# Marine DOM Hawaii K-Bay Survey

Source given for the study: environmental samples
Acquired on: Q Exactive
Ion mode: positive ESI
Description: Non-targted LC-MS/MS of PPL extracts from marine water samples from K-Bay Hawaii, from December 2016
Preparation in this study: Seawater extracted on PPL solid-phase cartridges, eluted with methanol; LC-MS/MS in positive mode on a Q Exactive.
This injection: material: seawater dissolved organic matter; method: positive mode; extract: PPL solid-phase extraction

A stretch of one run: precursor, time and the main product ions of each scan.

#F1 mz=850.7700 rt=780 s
850.773 100%; 514.441 18%; 513.439 53%; 226.952 1%; 158.964 1%; 91.927 1%; 90.977 2%

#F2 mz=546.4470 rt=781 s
546.447 100%; 343.131 3%; 320.704 3%; 320.251 3%; 254.046 2%; 243.943 5%; 226.951 12%; 216.923 4%;
175.954 3%; 158.964 17%; 156.845 2%; 134.851 2%; 107.967 23%; 106.950 3%; 90.977 18%

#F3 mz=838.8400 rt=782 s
430.914 21%; 363.934 2%; 362.927 27%; 294.939 5%; 227.956 4%; 226.952 100%; 158.964 44%; 90.977 27%;
87.044 2%

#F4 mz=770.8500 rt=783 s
430.913 10%; 362.926 21%; 227.954 6%; 226.951 100%; 218.920 5%; 216.922 5%; 158.964 64%; 90.977 46%;
82.945 5%; 80.948 5%

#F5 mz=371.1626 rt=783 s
371.163 100%; 339.004 1%; 304.671 1%; 297.334 2%; 249.135 3%; 243.942 3%; 226.953 1%; 218.920 15%;
213.114 1%; 207.125 5%; 185.168 1%; 184.889 2%; 175.954 6%; 165.113 2%; 158.964 12%; 150.933 1%;
143.926 1%; 125.090 14%; 124.087 40%; 111.041 1%; 107.967 49%; 98.919 5%; 90.977 42%; 82.945 53%;
80.948 10%

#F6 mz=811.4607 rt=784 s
811.462 100%; 703.403 2%; 661.986 2%; 584.255 7%; 583.251 33%; 556.225 8%; 555.221 26%; 412.855 6%;
404.826 2%; 401.343 2%; 397.664 2%; 362.929 3%; 354.896 2%; 352.901 3%; 344.866 2%; 329.027 15%;
301.210 2%; 288.995 2%; 288.922 9%; 284.913 2%; 278.894 2%; 273.178 2%; 270.985 10%; 242.926 4%;
226.951 50%; 220.936 6%; 218.920 14%; 216.923 24%; 208.946 2%; 208.891 1%; 159.969 1%; 158.964 35%;
106.951 2%; 90.977 47%; 82.945 6%; 80.948 12%

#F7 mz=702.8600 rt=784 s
430.913 5%; 362.926 20%; 294.938 5%; 227.955 4%; 226.951 100%; 158.964 48%; 90.977 38%

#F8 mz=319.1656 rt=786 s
319.166 100%; 297.053 1%; 278.139 2%; 274.855 3%; 273.907 1%; 273.859 5%; 272.903 10%; 272.855 15%;
256.844 1%; 255.918 1%; 255.895 3%; 255.874 2%; 255.845 2%; 254.922 5%; 254.894 6%; 254.844 9%;
246.925 1%; 244.910 1%; 244.860 7%; 237.908 2%; 228.910 8%; 226.927 3%; 226.898 1%; 226.850 1%;
216.915 2%; 213.113 1%; 210.898 5%; 198.904 6%; 198.854 4%; 180.894 2%; 113.964 1%; 91.924 1%;
90.977 2%; 88.953 1%; 84.960 6%; 80.948 1%

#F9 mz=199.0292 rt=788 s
177.017 2%; 176.971 10%; 176.013 28%; 169.977 3%; 159.006 3%; 158.961 26%; 158.003 47%; 153.956 17%;
148.977 4%; 148.018 3%; 146.961 51%; 135.945 26%; 130.966 2%; 130.008 2%; 128.951 79%; 125.961 9%;
125.002 100%; 117.960 4%; 114.972 7%; 107.950 7%; 106.992 48%; 97.008 17%; 90.948 5%; 88.968 13%;
78.997 4%

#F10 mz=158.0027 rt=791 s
153.956 11%; 148.018 4%; 146.961 21%; 135.945 14%; 130.008 2%; 128.951 30%; 125.961 7%; 125.002 100%;
117.959 3%; 114.971 2%; 107.950 5%; 106.992 45%; 97.008 41%; 90.948 7%; 88.968 5%; 78.997 9%

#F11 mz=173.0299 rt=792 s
173.030 4%; 151.018 4%; 150.014 100%; 149.979 2%; 149.940 3%; 148.977 5%; 132.004 21%; 130.966 2%;
122.019 65%; 99.003 12%; 97.008 3%

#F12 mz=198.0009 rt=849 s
198.001 34%; 179.990 4%; 176.013 13%; 175.984 7%; 174.985 100%; 158.003 25%; 156.975 7%; 144.966 4%;
126.955 6%; 125.002 39%; 106.992 20%; 100.076 5%; 97.008 6%; 78.998 2%

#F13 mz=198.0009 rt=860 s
198.001 37%; 179.990 4%; 176.013 12%; 175.984 6%; 174.985 100%; 158.003 24%; 156.975 7%; 144.966 3%;
133.951 2%; 126.955 5%; 125.002 47%; 106.992 20%; 100.076 5%; 97.008 7%

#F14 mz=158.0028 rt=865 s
153.956 17%; 146.961 33%; 135.945 23%; 128.951 46%; 125.961 12%; 125.003 100%; 114.971 4%; 108.958 2%;
107.950 8%; 106.992 44%; 105.935 2%; 97.008 40%; 90.948 10%; 89.940 2%; 88.968 8%; 78.997 9%

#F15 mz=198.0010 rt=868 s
198.001 31%; 179.990 4%; 176.013 23%; 175.984 5%; 174.985 100%; 158.003 36%; 156.976 7%; 144.966 4%;
126.955 6%; 125.003 66%; 106.992 29%; 100.076 6%; 97.008 9%; 78.997 3%

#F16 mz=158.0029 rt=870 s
153.956 16%; 146.961 31%; 135.945 21%; 128.951 43%; 125.961 10%; 125.003 100%; 114.971 3%; 108.958 2%;
107.950 7%; 106.992 44%; 105.935 2%; 97.008 39%; 90.948 10%; 89.940 2%; 88.968 8%; 78.997 8%

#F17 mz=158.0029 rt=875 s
153.956 15%; 148.019 2%; 146.961 28%; 135.945 21%; 128.951 42%; 125.961 10%; 125.003 100%; 114.972 3%;
108.958 2%; 107.950 7%; 106.992 45%; 105.935 2%; 97.008 39%; 90.948 9%; 89.940 2%; 88.969 7%;
78.997 9%

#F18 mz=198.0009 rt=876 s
198.001 34%; 179.991 4%; 176.013 25%; 175.984 6%; 174.985 100%; 158.003 42%; 156.975 7%; 144.966 5%;
133.950 3%; 126.955 6%; 125.003 77%; 106.992 38%; 100.076 6%; 97.008 12%; 78.997 2%

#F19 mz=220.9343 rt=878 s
198.001 21%; 178.123 81%; 175.985 2%; 174.985 47%; 163.039 49%; 161.096 2%; 135.044 23%; 119.049 80%;
118.041 6%; 91.054 21%; 90.977 100%

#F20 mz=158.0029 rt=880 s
158.003 2%; 153.956 16%; 148.019 2%; 146.961 28%; 135.945 20%; 128.951 42%; 125.961 10%; 125.003 100%;
114.971 3%; 108.958 2%; 107.950 8%; 106.992 47%; 97.008 42%; 90.948 9%; 89.940 2%; 88.968 8%;
78.997 10%

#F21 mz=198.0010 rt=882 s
198.001 39%; 179.990 3%; 176.013 21%; 175.984 6%; 174.985 100%; 158.003 34%; 156.975 7%; 144.966 4%;
126.955 5%; 125.003 64%; 106.992 32%; 100.076 5%; 97.008 9%; 78.997 3%

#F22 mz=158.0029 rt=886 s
153.956 15%; 146.961 28%; 135.945 20%; 128.951 41%; 125.961 9%; 125.003 100%; 114.971 3%; 108.958 2%;
107.950 7%; 106.992 45%; 97.008 41%; 90.948 9%; 89.940 2%; 88.968 6%; 78.997 9%

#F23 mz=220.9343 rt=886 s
199.000 2%; 198.001 23%; 178.123 80%; 174.985 59%; 163.039 83%; 161.096 2%; 135.044 24%; 119.049 81%;
118.041 2%; 91.054 19%; 90.977 100%

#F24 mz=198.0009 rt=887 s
198.001 33%; 179.990 4%; 176.013 25%; 175.984 6%; 174.985 100%; 158.003 40%; 156.975 7%; 144.966 4%;
133.950 2%; 126.955 7%; 125.003 75%; 106.992 35%; 100.076 5%; 97.008 10%; 78.997 3%

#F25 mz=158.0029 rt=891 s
153.956 15%; 148.018 2%; 146.961 29%; 135.945 20%; 128.951 40%; 125.961 10%; 125.003 100%; 114.972 3%;
108.958 2%; 107.950 7%; 106.992 44%; 97.008 41%; 90.948 9%; 88.968 7%; 78.997 10%

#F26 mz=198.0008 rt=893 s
198.001 36%; 179.990 4%; 176.013 23%; 175.984 6%; 174.985 100%; 158.003 40%; 156.976 6%; 144.966 3%;
126.956 4%; 125.003 71%; 106.992 32%; 100.076 5%; 97.008 11%; 78.997 3%

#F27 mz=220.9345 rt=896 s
198.001 28%; 179.990 2%; 178.123 87%; 174.985 63%; 163.039 54%; 156.975 2%; 135.044 26%; 119.049 86%;
118.042 3%; 91.054 22%; 90.977 100%

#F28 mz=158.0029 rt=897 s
153.956 15%; 148.018 2%; 146.961 27%; 135.945 20%; 128.951 40%; 125.961 9%; 125.003 100%; 114.971 3%;
108.958 2%; 107.950 7%; 106.992 46%; 97.008 42%; 90.948 8%; 89.940 2%; 88.969 7%; 78.997 9%

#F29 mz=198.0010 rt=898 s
198.001 35%; 179.990 5%; 176.013 20%; 175.984 6%; 174.985 100%; 158.003 32%; 156.975 7%; 144.966 2%;
126.956 4%; 125.003 63%; 106.992 33%; 100.076 5%; 97.008 8%
